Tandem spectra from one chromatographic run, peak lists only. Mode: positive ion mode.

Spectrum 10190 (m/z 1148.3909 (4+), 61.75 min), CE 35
ms2 <- data.frame(mz = c(1335.3038, 1334.4507, 961.5692, 1419.8439, 926.1444, 876.6787, 1469.5035, 1335.9890, 827.2833, 1370.9054),
  intensity = c(100, 77, 72, 68, 61, 57, 47, 40, 36, 32))

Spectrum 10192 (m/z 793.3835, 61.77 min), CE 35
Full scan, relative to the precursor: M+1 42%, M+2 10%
ms2 <- data.frame(mz = c(433.2834, 470.3032, 632.3116, 776.2697, 452.2823, 451.3447, 579.3671, 434.2468, 469.4570, 308.2240),
  intensity = c(100, 98, 86, 83, 65, 57, 57, 56, 55, 51))

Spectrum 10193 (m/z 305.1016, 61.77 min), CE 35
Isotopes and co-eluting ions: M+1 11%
ms2 <- data.frame(mz = c(202.9891),
  intensity = c(100))

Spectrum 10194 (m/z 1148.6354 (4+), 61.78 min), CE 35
ms2 <- data.frame(mz = c(1334.5209, 926.1926, 961.4622, 1370.5021, 876.4258, 1419.6554, 1335.3531, 1369.7887, 1526.2020, 1469.0448),
  intensity = c(100, 55, 45, 44, 39, 34, 29, 25, 25, 25))

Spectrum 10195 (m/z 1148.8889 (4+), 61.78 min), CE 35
ms2 <- data.frame(mz = c(1335.4572, 1334.5657, 961.5131, 876.7452, 1419.9830, 926.0808, 1371.0566, 1370.3325, 1469.8716, 827.0414),
  intensity = c(100, 99, 97, 55, 49, 46, 38, 33, 29, 22))

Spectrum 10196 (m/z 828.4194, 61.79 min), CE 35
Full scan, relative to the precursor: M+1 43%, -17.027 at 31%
ms2 <- data.frame(mz = c(812.1790, 794.8194, 695.9671, 411.2809, 302.2464, 786.3364, 425.3012, 795.7936, 810.2092, 793.8929),
  intensity = c(100, 91, 85, 69, 61, 49, 47, 46, 40, 38))

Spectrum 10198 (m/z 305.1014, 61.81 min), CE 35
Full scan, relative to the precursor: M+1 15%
ms2 <- data.frame(mz = c(203.0369),
  intensity = c(100))

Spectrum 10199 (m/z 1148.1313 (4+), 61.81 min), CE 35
ms2 <- data.frame(mz = c(1334.4117, 1419.5043, 1335.2712, 961.4954, 876.4833, 1369.8959, 926.1438, 826.7976, 1370.6212, 1469.8348),
  intensity = c(100, 67, 66, 58, 51, 39, 36, 34, 32, 23))

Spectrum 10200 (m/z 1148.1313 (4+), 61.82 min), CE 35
ms2 <- data.frame(mz = c(1334.7687, 961.5370, 1419.9067, 925.9585, 1370.8427, 876.4896, 1335.6421, 826.9160, 1469.4747, 962.3501),
  intensity = c(100, 60, 48, 42, 39, 35, 32, 30, 30, 16))

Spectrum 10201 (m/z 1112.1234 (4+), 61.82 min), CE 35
ms2 <- data.frame(mz = c(1519.4578, 1518.6880, 704.8162, 648.3481, 1012.8762, 1050.8848, 1013.9050, 1409.8558, 1364.7296, 1575.7463),
  intensity = c(100, 37, 23, 17, 14, 8, 7, 7, 7, 7))

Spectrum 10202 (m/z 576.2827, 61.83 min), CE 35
ms2 <- data.frame(mz = c(495.2931, 494.5801, 395.0151, 430.6682, 485.9057, 557.8911, 558.6392, 496.5833, 539.9858),
  intensity = c(100, 34, 12, 7, 3, 3, 2, 2, 2))

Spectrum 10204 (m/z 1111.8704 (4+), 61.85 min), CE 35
ms2 <- data.frame(mz = c(1519.4242, 1518.5380, 704.9628, 1013.1484, 648.2133, 1364.9557, 648.8381, 705.7894, 1408.7255, 695.9647),
  intensity = c(100, 57, 33, 16, 15, 12, 11, 9, 8, 6))

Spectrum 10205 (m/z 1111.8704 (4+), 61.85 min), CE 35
ms2 <- data.frame(mz = c(1518.6031, 1519.4270, 704.9787, 1012.9481, 648.1960, 1408.8011, 1575.1066, 591.8243, 1364.9271, 696.3847),
  intensity = c(100, 52, 41, 20, 18, 10, 8, 8, 6, 5))

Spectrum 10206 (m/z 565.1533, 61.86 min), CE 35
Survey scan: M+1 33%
ms2 <- data.frame(mz = c(271.1133, 433.0686, 547.1715, 403.2086),
  intensity = c(100, 36, 6, 2))

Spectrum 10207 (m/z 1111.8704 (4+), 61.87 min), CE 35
ms2 <- data.frame(mz = c(1518.5785, 1012.8193, 704.7403, 648.4410, 705.4423, 1408.7404, 1364.2130, 591.8770, 1223.0240, 1486.3018),
  intensity = c(100, 23, 15, 12, 8, 7, 6, 6, 6, 4))

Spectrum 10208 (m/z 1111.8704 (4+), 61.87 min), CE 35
ms2 <- data.frame(mz = c(1518.1868, 704.8518, 1574.8357, 695.8564, 1363.6022, 1518.8873, 631.7646, 648.3612, 639.9226, 787.5148),
  intensity = c(100, 24, 19, 18, 14, 14, 12, 11, 10, 10))

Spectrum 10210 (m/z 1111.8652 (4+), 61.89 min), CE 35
ms2 <- data.frame(mz = c(1518.5892, 704.9856, 1519.4569, 648.4181, 1012.9603, 1408.7964, 859.6934, 1363.7620, 1364.6438, 592.1414),
  intensity = c(100, 45, 39, 23, 15, 10, 10, 9, 8, 5))

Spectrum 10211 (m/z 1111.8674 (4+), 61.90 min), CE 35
ms2 <- data.frame(mz = c(1519.4861, 1518.6833, 704.7537, 1013.4083, 648.4453, 1408.9219, 705.4995, 1012.8079, 859.4790, 1364.0164),
  intensity = c(100, 69, 28, 17, 15, 14, 14, 12, 11, 7))

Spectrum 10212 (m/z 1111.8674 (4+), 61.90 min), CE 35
ms2 <- data.frame(mz = c(1519.1531, 1520.1014, 704.9836, 648.4136, 1013.3517, 1364.5074, 1409.7648, 1575.8337, 859.6362, 1365.2111),
  intensity = c(100, 49, 38, 13, 13, 10, 8, 8, 6, 6))

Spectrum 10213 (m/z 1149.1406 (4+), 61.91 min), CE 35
ms2 <- data.frame(mz = c(1335.0586, 961.6383, 1335.8002, 1370.9740, 876.6692, 926.0304, 1469.5841, 1420.1813, 962.5045, 827.0453),
  intensity = c(100, 99, 74, 53, 43, 40, 37, 35, 35, 34))

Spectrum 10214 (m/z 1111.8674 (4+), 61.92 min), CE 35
ms2 <- data.frame(mz = c(1518.4601, 704.8979, 1363.9042, 1519.2992, 648.4222, 859.4550, 1408.6171, 1574.9606, 1409.6896, 696.1509),
  intensity = c(100, 21, 18, 13, 13, 5, 5, 4, 4, 4))

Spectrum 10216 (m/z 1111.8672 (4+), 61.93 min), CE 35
ms2 <- data.frame(mz = c(1519.0228, 1518.2186, 704.7587, 705.5095, 648.2760, 639.4198, 1012.7736, 1408.7909, 648.9888, 1013.4447),
  intensity = c(100, 51, 23, 11, 11, 9, 8, 7, 6, 6))

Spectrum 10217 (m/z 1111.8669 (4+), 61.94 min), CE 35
ms2 <- data.frame(mz = c(1519.6405, 704.9952, 1518.8501, 1013.2986, 648.3491, 1365.0819, 1520.4658, 859.6794, 1408.7310, 1051.0559),
  intensity = c(100, 37, 37, 19, 13, 11, 10, 9, 8, 7))

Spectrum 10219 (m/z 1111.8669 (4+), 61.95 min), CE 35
ms2 <- data.frame(mz = c(1518.3431, 1519.0104, 704.9628, 1363.9323, 648.2505, 1575.4745, 1408.7252, 592.0322, 1012.3331, 1486.4836),
  intensity = c(100, 53, 39, 11, 11, 8, 7, 6, 5, 5))

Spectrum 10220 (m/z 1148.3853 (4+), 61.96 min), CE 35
ms2 <- data.frame(mz = c(961.6610, 1335.7987, 1335.0928, 876.6169, 1420.5450, 1371.3949, 926.1340, 1419.7700, 1470.0101, 826.9818),
  intensity = c(100, 99, 94, 54, 47, 46, 43, 34, 32, 26))

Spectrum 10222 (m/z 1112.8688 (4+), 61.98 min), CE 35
ms2 <- data.frame(mz = c(1519.1682, 1519.9653, 705.0052, 1013.2943, 648.3883, 1364.5754, 1408.7031, 859.5295, 1365.4241, 696.4822),
  intensity = c(100, 71, 50, 39, 25, 16, 10, 9, 8, 6))

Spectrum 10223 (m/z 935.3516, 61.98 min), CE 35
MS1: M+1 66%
ms2 <- data.frame(mz = c(519.0754, 271.1362, 917.2512, 433.0287, 475.1406, 687.3592, 669.1205, 629.3788, 561.1606),
  intensity = c(100, 36, 18, 5, 5, 5, 3, 2, 2))

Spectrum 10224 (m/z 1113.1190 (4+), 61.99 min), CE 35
ms2 <- data.frame(mz = c(1519.5983, 1520.4104, 705.1425, 1013.6301, 1364.8173, 648.1957, 859.6935, 1409.6160, 648.9312, 591.8408),
  intensity = c(100, 39, 30, 27, 12, 10, 8, 8, 8, 6))

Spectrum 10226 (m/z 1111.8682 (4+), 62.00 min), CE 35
ms2 <- data.frame(mz = c(1518.3240, 704.8654, 1051.4425, 648.4097, 1128.7136, 1575.2604, 998.4620, 859.4656, 667.2310, 942.5452),
  intensity = c(100, 27, 12, 11, 9, 9, 9, 8, 6, 5))

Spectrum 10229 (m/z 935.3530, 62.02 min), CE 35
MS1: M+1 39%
ms2 <- data.frame(mz = c(519.1984, 271.0804, 917.1971, 687.3168, 433.0687, 669.2479, 313.1511, 898.9913),
  intensity = c(100, 49, 16, 8, 6, 5, 3, 2))

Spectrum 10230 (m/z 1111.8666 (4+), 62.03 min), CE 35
ms2 <- data.frame(mz = c(1519.9871, 1519.1481, 705.1221, 1013.5123, 1364.9834, 1408.6604, 648.2408, 649.0496, 1409.7583, 591.9869),
  intensity = c(100, 44, 39, 22, 14, 9, 9, 9, 6, 5))

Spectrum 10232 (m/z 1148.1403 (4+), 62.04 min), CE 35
ms2 <- data.frame(mz = c(1335.4530, 961.4517, 876.5765, 1370.6726, 962.2830, 1334.5924, 827.0355, 925.8185, 1419.9677, 1420.8250),
  intensity = c(100, 44, 38, 29, 29, 28, 25, 23, 23, 23))

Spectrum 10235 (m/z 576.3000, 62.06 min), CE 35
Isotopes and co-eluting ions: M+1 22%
ms2 <- data.frame(mz = c(203.2195, 395.1146, 495.4733, 320.7813, 558.3323, 338.8290, 494.7099, 486.2089, 453.1724, 221.2062),
  intensity = c(100, 38, 32, 31, 20, 15, 12, 11, 10, 7))

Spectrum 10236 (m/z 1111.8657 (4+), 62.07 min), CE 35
ms2 <- data.frame(mz = c(1518.3108, 648.2778, 705.0139, 1363.8600, 859.4500, 1574.8695, 1364.7106, 1050.4139, 1413.6539, 1295.6764),
  intensity = c(100, 45, 38, 24, 21, 19, 16, 15, 11, 10))

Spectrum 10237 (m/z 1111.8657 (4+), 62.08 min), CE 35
ms2 <- data.frame(mz = c(1519.9792, 1519.1473, 1013.3088, 704.8368, 705.4589, 648.5663, 1364.7631, 1365.5568, 1576.3555, 1014.0656),
  intensity = c(100, 37, 22, 17, 16, 12, 8, 7, 6, 6))

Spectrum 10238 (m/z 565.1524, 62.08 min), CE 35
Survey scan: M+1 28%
ms2 <- data.frame(mz = c(270.9837, 433.0123, 547.2084, 403.3115, 317.2790),
  intensity = c(100, 44, 4, 3, 2))

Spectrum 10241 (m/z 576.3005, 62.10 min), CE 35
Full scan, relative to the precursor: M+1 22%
ms2 <- data.frame(mz = c(203.2349, 320.9868, 395.1564, 557.9229, 495.3143, 494.6951, 338.9918, 320.3585, 394.3701, 221.1951),
  intensity = c(100, 38, 33, 31, 29, 27, 23, 17, 13, 11))

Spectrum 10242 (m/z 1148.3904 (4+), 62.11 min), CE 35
ms2 <- data.frame(mz = c(1334.3712, 876.4114, 961.5121, 1369.7264, 1419.4205, 1370.4146, 686.6099, 770.4908, 925.8185, 826.9188),
  intensity = c(100, 39, 39, 38, 28, 25, 17, 15, 15, 13))

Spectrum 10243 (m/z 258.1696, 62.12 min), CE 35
ms2 <- data.frame(mz = c(240.9590, 223.0867),
  intensity = c(100, 2))

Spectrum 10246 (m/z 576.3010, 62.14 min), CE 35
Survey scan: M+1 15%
ms2 <- data.frame(mz = c(203.2206, 320.9876, 395.0504, 495.3475, 494.5842, 486.2189, 558.4208, 221.2136, 320.2319, 551.6678),
  intensity = c(100, 43, 38, 33, 26, 18, 13, 10, 9, 8))

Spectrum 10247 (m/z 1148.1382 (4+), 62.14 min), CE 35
ms2 <- data.frame(mz = c(1334.5497, 961.6527, 1419.5208, 876.4584, 1369.7594, 1468.7449, 926.0331, 1582.5287, 911.7682, 770.5305),
  intensity = c(100, 56, 30, 22, 21, 18, 16, 9, 9, 9))

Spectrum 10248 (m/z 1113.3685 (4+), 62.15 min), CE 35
ms2 <- data.frame(mz = c(1520.5587, 1519.6727, 705.0790, 1013.6552, 648.5519, 705.9529, 1051.5942, 1014.3885, 1364.8904, 1365.7360),
  intensity = c(100, 91, 43, 24, 21, 15, 10, 10, 10, 9))

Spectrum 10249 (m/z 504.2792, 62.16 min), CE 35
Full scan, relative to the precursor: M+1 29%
ms2 <- data.frame(mz = c(486.2640, 343.3488, 487.1549, 479.0258, 468.4339, 472.1900, 462.8293, 357.2950, 220.9763, 409.2587),
  intensity = c(100, 89, 77, 57, 49, 43, 41, 38, 37, 31))

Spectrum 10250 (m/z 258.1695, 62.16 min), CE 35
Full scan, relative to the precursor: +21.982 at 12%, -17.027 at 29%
ms2 <- data.frame(mz = c(241.1030, 223.1441, 111.0723),
  intensity = c(100, 3, 2))

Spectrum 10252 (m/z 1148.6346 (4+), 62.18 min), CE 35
ms2 <- data.frame(mz = c(1334.4109, 926.0040, 1335.2378, 1469.2146, 1419.5680, 1369.7896, 961.4636, 876.4030, 1370.5297, 962.1631),
  intensity = c(100, 81, 81, 61, 60, 57, 55, 54, 41, 41))

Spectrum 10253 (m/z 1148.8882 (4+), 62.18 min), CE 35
ms2 <- data.frame(mz = c(1334.5238, 926.0942, 1335.1732, 1370.3541, 961.3768, 876.2113, 1469.8280, 1420.3372, 1371.1947, 1335.8712),
  intensity = c(100, 67, 62, 55, 50, 33, 31, 30, 29, 28))

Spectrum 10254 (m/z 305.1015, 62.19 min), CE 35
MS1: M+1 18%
ms2 <- data.frame(mz = c(203.0016),
  intensity = c(100))

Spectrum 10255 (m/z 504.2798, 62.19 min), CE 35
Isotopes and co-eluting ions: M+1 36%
ms2 <- data.frame(mz = c(486.3134, 429.3395, 488.3816, 476.0963, 423.4832, 468.8700, 309.2660, 487.5167, 477.3970, 463.0777),
  intensity = c(100, 32, 31, 27, 26, 26, 22, 22, 22, 18))

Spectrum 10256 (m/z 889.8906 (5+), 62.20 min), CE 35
ms2 <- data.frame(mz = c(1013.1155, 704.8321, 648.4814, 705.4655, 737.1059, 1050.9888, 1050.0439, 1006.8924, 871.1252, 859.7603),
  intensity = c(100, 29, 22, 15, 14, 14, 9, 8, 6, 6))

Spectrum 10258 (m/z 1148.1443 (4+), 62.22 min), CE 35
ms2 <- data.frame(mz = c(1335.4088, 1334.5616, 962.0427, 1370.7507, 926.1105, 961.3242, 876.6547, 1469.5270, 1420.4124, 1419.4041),
  intensity = c(100, 81, 60, 57, 53, 52, 40, 39, 39, 31))

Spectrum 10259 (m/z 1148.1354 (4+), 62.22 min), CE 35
ms2 <- data.frame(mz = c(1334.9457, 961.4102, 1334.1870, 1419.5389, 876.3115, 1370.0516, 962.0826, 926.5927, 1468.9995, 925.8696),
  intensity = c(100, 69, 53, 51, 38, 31, 29, 25, 25, 23))

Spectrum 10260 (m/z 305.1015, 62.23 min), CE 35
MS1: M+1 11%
ms2 <- data.frame(mz = c(202.9490),
  intensity = c(100))

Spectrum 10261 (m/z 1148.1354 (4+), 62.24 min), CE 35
ms2 <- data.frame(mz = c(1334.2238, 926.0494, 1334.8683, 1419.3447, 1370.1494, 961.7094, 876.3877, 911.7482, 826.8435, 1525.6709),
  intensity = c(100, 81, 80, 77, 74, 53, 51, 37, 30, 23))

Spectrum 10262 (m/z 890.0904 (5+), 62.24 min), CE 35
ms2 <- data.frame(mz = c(1013.4000, 704.7603, 705.5847, 1012.7952, 648.4357, 1051.1863, 988.9759, 1045.5282, 591.8488, 737.3414),
  intensity = c(100, 55, 32, 31, 23, 13, 10, 9, 9, 9))

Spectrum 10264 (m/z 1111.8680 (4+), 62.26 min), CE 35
ms2 <- data.frame(mz = c(1519.4313, 1518.5569, 705.0358, 1013.2367, 648.4370, 1575.7350, 1408.7118, 1364.7560, 1409.7626, 695.8743),
  intensity = c(100, 70, 46, 27, 24, 12, 11, 9, 7, 6))

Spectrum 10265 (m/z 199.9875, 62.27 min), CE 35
ms2 <- data.frame(mz = c(158.8406, 182.0894, 164.0245, 183.0150, 154.0531, 136.0413, 83.9950, 98.0427, 181.1795, 172.2203),
  intensity = c(100, 14, 4, 4, 3, 3, 3, 3, 2, 2))

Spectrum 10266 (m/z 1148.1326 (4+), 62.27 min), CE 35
ms2 <- data.frame(mz = c(961.7596, 1335.3865, 1334.5560, 1370.5543, 876.5479, 925.8267, 1420.2406, 826.8496, 926.5338, 1469.8989),
  intensity = c(100, 94, 58, 40, 37, 28, 25, 23, 23, 20))

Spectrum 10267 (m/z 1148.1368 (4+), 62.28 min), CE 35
ms2 <- data.frame(mz = c(1334.4427, 876.6559, 1335.1281, 926.0895, 961.3701, 1370.5815, 1419.2137, 1469.5872, 1420.0626, 1369.6393),
  intensity = c(100, 75, 62, 58, 52, 51, 37, 36, 34, 29))

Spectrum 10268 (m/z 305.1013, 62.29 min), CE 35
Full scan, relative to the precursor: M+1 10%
ms2 <- data.frame(mz = c(202.9950),
  intensity = c(100))

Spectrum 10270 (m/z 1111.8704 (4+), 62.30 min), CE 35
ms2 <- data.frame(mz = c(1519.1526, 705.0052, 1518.3571, 1519.9631, 648.2443, 1013.3932, 1408.6045, 1012.7029, 950.3685, 1050.6725),
  intensity = c(100, 35, 17, 14, 10, 10, 10, 9, 8, 6))

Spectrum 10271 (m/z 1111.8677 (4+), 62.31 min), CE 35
ms2 <- data.frame(mz = c(1518.9957, 1518.1910, 704.8357, 648.4283, 1012.7897, 1363.7369, 1364.6095, 1408.7435, 705.4745, 1050.5482),
  intensity = c(100, 34, 28, 19, 15, 10, 9, 9, 8, 8))

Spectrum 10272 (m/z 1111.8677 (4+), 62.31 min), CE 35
ms2 <- data.frame(mz = c(1518.1859, 1518.9044, 704.8326, 1012.7864, 1363.8676, 648.4990, 705.4666, 1575.1339, 1408.5419, 639.2623),
  intensity = c(100, 71, 49, 28, 21, 19, 19, 9, 9, 6))

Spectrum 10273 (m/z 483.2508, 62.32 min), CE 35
ms2 <- data.frame(mz = c(402.3030, 401.6592, 465.1546, 263.1688, 261.0974, 456.2950, 407.4753, 393.1059, 439.3633, 403.4053),
  intensity = c(100, 94, 20, 8, 7, 7, 5, 5, 4, 4))

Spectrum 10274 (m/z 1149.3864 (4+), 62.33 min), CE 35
ms2 <- data.frame(mz = c(1335.9630, 1420.3190, 1335.1041, 962.1465, 876.6643, 1370.8951, 926.1256, 1470.7124, 961.3119, 827.0292),
  intensity = c(100, 54, 53, 53, 52, 50, 45, 29, 28, 25))

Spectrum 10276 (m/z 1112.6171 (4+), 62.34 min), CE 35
ms2 <- data.frame(mz = c(1519.4528, 704.9578, 1518.7611, 950.3423, 1013.1522, 648.5090, 821.5145, 1518.1288, 1364.7225, 1408.6428),
  intensity = c(100, 59, 56, 24, 24, 23, 16, 16, 14, 13))

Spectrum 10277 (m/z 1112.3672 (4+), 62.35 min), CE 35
ms2 <- data.frame(mz = c(1519.1166, 1518.3080, 704.7739, 648.4616, 1012.6493, 821.3805, 950.4170, 696.1755, 1408.7711, 1575.1512),
  intensity = c(100, 61, 40, 24, 20, 19, 19, 13, 11, 10))

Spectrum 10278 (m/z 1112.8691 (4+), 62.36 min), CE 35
ms2 <- data.frame(mz = c(1519.1228, 1519.9391, 704.9949, 950.4147, 1013.3169, 821.3690, 648.3079, 983.3606, 1364.6458, 1408.7067),
  intensity = c(100, 59, 48, 23, 22, 19, 15, 14, 11, 8))

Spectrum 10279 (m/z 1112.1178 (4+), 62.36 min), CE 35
ms2 <- data.frame(mz = c(1518.9169, 1518.2761, 704.8311, 1013.0227, 1012.4128, 1363.7438, 1574.7117, 648.2552, 1408.6920, 591.9346),
  intensity = c(100, 96, 55, 29, 15, 14, 12, 11, 10, 10))

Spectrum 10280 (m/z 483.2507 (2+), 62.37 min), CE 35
ms2 <- data.frame(mz = c(402.0025, 803.4727, 802.4937, 465.1209, 393.1314, 474.2324, 543.2830, 262.6284, 541.4398, 263.2507),
  intensity = c(100, 22, 16, 9, 5, 5, 4, 4, 4, 3))

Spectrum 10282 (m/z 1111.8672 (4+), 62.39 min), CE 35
ms2 <- data.frame(mz = c(1518.6230, 950.3510, 821.2593, 1519.4017, 704.8414, 1012.9211, 1364.0667, 648.4164, 983.2739, 705.5168),
  intensity = c(100, 33, 32, 30, 28, 22, 19, 18, 17, 11))

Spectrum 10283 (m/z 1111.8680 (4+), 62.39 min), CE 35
ms2 <- data.frame(mz = c(1519.1554, 1519.8903, 950.3322, 821.3304, 704.7808, 1013.1936, 705.4838, 983.3494, 648.5033, 1518.4176),
  intensity = c(100, 73, 50, 42, 33, 29, 19, 19, 17, 16))

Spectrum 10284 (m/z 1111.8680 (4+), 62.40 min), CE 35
ms2 <- data.frame(mz = c(1518.4100, 705.0225, 1012.7368, 1519.2526, 1408.7389, 648.3246, 695.9948, 821.3000, 1363.6451, 1364.4983),
  intensity = c(100, 31, 25, 15, 14, 13, 10, 10, 9, 6))

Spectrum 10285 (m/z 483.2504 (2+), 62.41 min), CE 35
ms2 <- data.frame(mz = c(401.9662, 803.3871, 802.4579, 464.9292, 542.3559, 474.0667, 423.3048, 543.2719, 263.0510, 541.5204),
  intensity = c(100, 24, 19, 7, 6, 5, 5, 5, 4, 4))

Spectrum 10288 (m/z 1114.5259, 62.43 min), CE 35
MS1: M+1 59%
ms2 <- data.frame(mz = c(952.2559, 823.3789, 985.2579, 677.3745, 822.7550, 934.4474, 877.3809, 1039.3374, 865.3826, 703.3243),
  intensity = c(100, 82, 46, 11, 10, 8, 7, 5, 4, 3))

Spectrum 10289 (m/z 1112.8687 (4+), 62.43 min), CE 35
ms2 <- data.frame(mz = c(1519.3785, 950.3409, 1520.0397, 821.4612, 705.0029, 1518.6001, 983.4417, 648.4830, 1575.9733, 1365.0591),
  intensity = c(100, 93, 77, 68, 67, 52, 34, 30, 15, 15))

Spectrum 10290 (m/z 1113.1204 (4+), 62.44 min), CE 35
ms2 <- data.frame(mz = c(1519.9930, 950.2908, 1519.2163, 821.2966, 1013.5259, 704.7982, 983.3391, 648.5042, 705.5547, 1365.0502),
  intensity = c(100, 68, 53, 50, 34, 28, 28, 25, 24, 14))

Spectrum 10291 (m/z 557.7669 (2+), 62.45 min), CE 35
ms2 <- data.frame(mz = c(476.1845, 476.7866, 539.3398, 467.0577, 952.5139, 355.2524, 646.4131, 451.4565, 589.6414, 467.8499),
  intensity = c(100, 53, 37, 14, 10, 9, 7, 7, 7, 7))

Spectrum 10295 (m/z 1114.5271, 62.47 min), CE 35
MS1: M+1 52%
ms2 <- data.frame(mz = c(952.3488, 823.4703, 985.3828, 822.7877, 951.6727, 677.4344, 934.3579, 877.3956, 984.6599, 643.1810),
  intensity = c(100, 84, 41, 13, 11, 11, 10, 7, 4, 4))

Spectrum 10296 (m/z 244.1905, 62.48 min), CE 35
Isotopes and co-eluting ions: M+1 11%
ms2 <- data.frame(mz = c(226.1085),
  intensity = c(100))

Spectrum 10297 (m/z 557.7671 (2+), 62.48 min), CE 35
ms2 <- data.frame(mz = c(476.3853, 467.6557, 539.1154, 539.9318, 520.8688, 720.0078, 548.1749, 412.4120, 395.2955, 427.2290),
  intensity = c(100, 21, 17, 15, 9, 8, 8, 6, 6, 5))

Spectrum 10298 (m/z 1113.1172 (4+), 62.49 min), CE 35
ms2 <- data.frame(mz = c(1519.9413, 950.3346, 821.4249, 1519.1008, 705.1277, 983.4478, 1013.3220, 648.2399, 1364.6952, 1408.6898),
  intensity = c(100, 66, 48, 42, 39, 26, 20, 13, 9, 7))

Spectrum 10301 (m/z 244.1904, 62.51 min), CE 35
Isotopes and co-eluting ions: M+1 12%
ms2 <- data.frame(mz = c(226.1343),
  intensity = c(100))

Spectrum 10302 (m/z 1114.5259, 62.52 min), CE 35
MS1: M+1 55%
ms2 <- data.frame(mz = c(952.4510, 823.3379, 985.3694, 677.3824, 934.3163, 822.6255, 951.7061, 1039.4519, 877.5981, 1096.4104),
  intensity = c(100, 93, 44, 13, 11, 10, 8, 5, 5, 3))

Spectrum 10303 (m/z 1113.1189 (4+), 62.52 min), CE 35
ms2 <- data.frame(mz = c(1520.0389, 950.3519, 1519.0828, 821.4692, 705.4744, 983.3875, 1013.3831, 648.5529, 704.8325, 1364.5804),
  intensity = c(100, 66, 59, 49, 27, 27, 24, 20, 18, 10))

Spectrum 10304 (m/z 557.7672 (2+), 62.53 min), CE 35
ms2 <- data.frame(mz = c(476.3687, 539.4391, 461.7341, 548.7738, 477.2200, 530.8361, 369.1864, 392.0346, 395.4220, 525.7146),
  intensity = c(100, 19, 13, 12, 11, 8, 8, 8, 7, 7))

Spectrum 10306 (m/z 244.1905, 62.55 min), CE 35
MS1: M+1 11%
ms2 <- data.frame(mz = c(226.1684),
  intensity = c(100))

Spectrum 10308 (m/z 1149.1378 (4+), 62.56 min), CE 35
ms2 <- data.frame(mz = c(1334.9939, 1335.7711, 962.1610, 961.3604, 926.1714, 876.6417, 1420.5336, 1371.2867, 1370.4469, 1469.6124),
  intensity = c(100, 69, 52, 51, 36, 35, 35, 27, 26, 23))

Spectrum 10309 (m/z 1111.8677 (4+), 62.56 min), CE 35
ms2 <- data.frame(mz = c(1518.4867, 704.9666, 1517.8621, 1363.5360, 648.4346, 1012.6765, 1050.3010, 1574.8002, 1364.5214, 1295.7938),
  intensity = c(100, 24, 20, 19, 19, 13, 10, 8, 5, 5))

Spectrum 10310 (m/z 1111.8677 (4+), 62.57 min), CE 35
ms2 <- data.frame(mz = c(1520.2373, 950.3704, 821.2898, 705.0132, 1519.3070, 1013.6147, 983.3521, 648.5390, 705.9053, 951.3677),
  intensity = c(100, 34, 27, 25, 19, 19, 16, 13, 7, 7))

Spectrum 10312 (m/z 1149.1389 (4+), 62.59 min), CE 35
ms2 <- data.frame(mz = c(1335.1016, 1335.7948, 926.2101, 1370.6202, 962.0417, 876.6611, 1420.0470, 1469.5702, 1371.3660, 826.9950),
  intensity = c(100, 70, 58, 56, 53, 49, 43, 40, 39, 33))

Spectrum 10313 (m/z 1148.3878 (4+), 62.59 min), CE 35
ms2 <- data.frame(mz = c(1334.4047, 1370.0800, 925.8610, 961.4263, 876.4412, 1419.4059, 962.1620, 770.3095, 1469.1256, 869.5907),
  intensity = c(100, 60, 38, 36, 35, 35, 24, 20, 18, 15))

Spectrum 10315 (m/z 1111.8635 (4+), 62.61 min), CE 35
ms2 <- data.frame(mz = c(1518.1368, 704.8718, 591.7957, 1575.4686, 883.4940, 1408.9191, 1223.2281, 696.2221, 903.9728, 1518.8514),
  intensity = c(100, 37, 14, 13, 11, 10, 10, 9, 8, 8))

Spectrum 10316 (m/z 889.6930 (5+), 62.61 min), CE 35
ms2 <- data.frame(mz = c(1013.3630, 705.0442, 1012.7359, 1050.7012, 648.2995, 1014.2302, 1046.2860, 706.0048, 989.6274, 831.0191),
  intensity = c(100, 80, 43, 36, 29, 15, 10, 9, 8, 7))

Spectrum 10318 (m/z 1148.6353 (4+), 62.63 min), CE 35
ms2 <- data.frame(mz = c(1334.4224, 961.7321, 1335.1620, 1369.8337, 925.8101, 1419.4142, 876.5922, 1469.2441, 826.9498, 1420.2626),
  intensity = c(100, 60, 39, 31, 27, 24, 21, 17, 15, 15))

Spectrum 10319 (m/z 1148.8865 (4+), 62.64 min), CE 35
ms2 <- data.frame(mz = c(1335.1583, 961.4883, 1370.5143, 1334.4880, 1419.9164, 926.1898, 827.0867, 1469.9541, 962.1898, 1335.8922),
  intensity = c(100, 87, 66, 62, 45, 41, 36, 36, 33, 32))

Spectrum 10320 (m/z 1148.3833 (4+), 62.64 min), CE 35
ms2 <- data.frame(mz = c(1334.3951, 1369.7118, 1419.3612, 961.4656, 925.9349, 826.9918, 876.4012, 1335.2682, 1468.5736, 1609.3683),
  intensity = c(100, 68, 53, 49, 48, 29, 26, 26, 25, 18))

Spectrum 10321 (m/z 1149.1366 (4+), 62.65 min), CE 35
ms2 <- data.frame(mz = c(1335.4431, 961.7593, 1420.6117, 926.0762, 1370.4546, 1334.6285, 1419.7740, 876.9410, 1371.2926, 770.4968),
  intensity = c(100, 74, 40, 38, 29, 26, 26, 20, 18, 17))

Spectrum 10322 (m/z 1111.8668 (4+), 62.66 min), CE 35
ms2 <- data.frame(mz = c(1518.3304, 1012.4287, 1363.8300, 704.9108, 736.7726, 648.2478, 696.0114, 710.4924, 803.2387, 1575.2548),
  intensity = c(100, 27, 21, 19, 14, 12, 10, 10, 10, 8))

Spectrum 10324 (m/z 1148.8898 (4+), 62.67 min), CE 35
ms2 <- data.frame(mz = c(1334.5294, 961.5878, 1335.2516, 926.1360, 876.6045, 1370.0625, 1419.5685, 1420.3683, 1370.9628, 826.8145),
  intensity = c(100, 87, 84, 46, 42, 40, 35, 33, 32, 21))

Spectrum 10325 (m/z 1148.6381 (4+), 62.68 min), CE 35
ms2 <- data.frame(mz = c(1334.5509, 961.4615, 1419.6464, 1370.5897, 876.6056, 926.1619, 1335.3837, 1420.4247, 1468.9623, 770.3635),
  intensity = c(100, 62, 55, 52, 43, 42, 27, 24, 21, 18))

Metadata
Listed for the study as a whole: Petroselinum crispum, blank sample
MS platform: LTQ-FT (Thermo Fisher Scientific)
Sample: tissue: shoot; treatment: greenhouse grown, 34S labeled; organism: Petroselinum crispum; cultivar: Paramount
Project: LC-MS analysis of parsley
